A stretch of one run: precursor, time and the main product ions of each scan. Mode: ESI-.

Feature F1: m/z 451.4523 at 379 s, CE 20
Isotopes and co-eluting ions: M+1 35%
451.453 <100>, 451.577 <1>, 451.607 <1>

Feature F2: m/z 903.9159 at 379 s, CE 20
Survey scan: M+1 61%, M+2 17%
245.406 <10>, 451.444 <100>, 452.462 <46>, 469.355 <11>

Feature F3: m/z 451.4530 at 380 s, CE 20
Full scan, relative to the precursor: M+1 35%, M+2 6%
192.224 <1>, 451.452 <100>

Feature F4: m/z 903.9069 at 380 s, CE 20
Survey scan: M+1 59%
109.040 <14>, 235.023 <14>, 451.456 <100>, 452.468 <25>, 453.450 <12>, 818.562 <29>,
822.522 <14>

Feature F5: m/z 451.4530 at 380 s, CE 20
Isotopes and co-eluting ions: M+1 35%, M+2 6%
433.448 <1>, 451.453 <100>

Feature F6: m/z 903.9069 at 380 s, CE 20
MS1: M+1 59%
451.442 <94>, 451.624 <100>, 508.307 <24>

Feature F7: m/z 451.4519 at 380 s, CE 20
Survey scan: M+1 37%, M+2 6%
433.433 <1>, 451.453 <100>

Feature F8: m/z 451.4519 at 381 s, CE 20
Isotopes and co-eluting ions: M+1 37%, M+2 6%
433.443 <1>, 451.451 <100>

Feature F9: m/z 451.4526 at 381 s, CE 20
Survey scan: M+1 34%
451.452 <100>, 451.529 <1>

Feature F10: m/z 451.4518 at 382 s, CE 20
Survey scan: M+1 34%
424.028 <1>, 451.454 <100>

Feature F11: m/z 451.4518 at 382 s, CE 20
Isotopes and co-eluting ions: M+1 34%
451.370 <1>, 451.452 <100>, 451.552 <1>

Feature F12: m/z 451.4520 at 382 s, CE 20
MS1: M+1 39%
337.755 <1>, 451.454 <100>

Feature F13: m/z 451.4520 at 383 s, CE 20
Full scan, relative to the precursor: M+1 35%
432.865 <1>, 451.451 <100>

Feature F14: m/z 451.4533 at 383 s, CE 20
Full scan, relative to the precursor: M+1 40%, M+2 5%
451.454 <100>, 451.548 <1>

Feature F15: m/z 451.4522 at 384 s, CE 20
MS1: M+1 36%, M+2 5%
262.870 <2>, 451.453 <100>

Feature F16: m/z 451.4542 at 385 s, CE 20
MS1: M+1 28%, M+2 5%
134.903 <100>, 284.540 <18>

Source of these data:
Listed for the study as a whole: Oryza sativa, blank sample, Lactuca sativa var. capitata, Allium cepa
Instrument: Waters Xevo G2 Q-Tof
Run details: organism: Malus domestica; tissue: pericarp
Data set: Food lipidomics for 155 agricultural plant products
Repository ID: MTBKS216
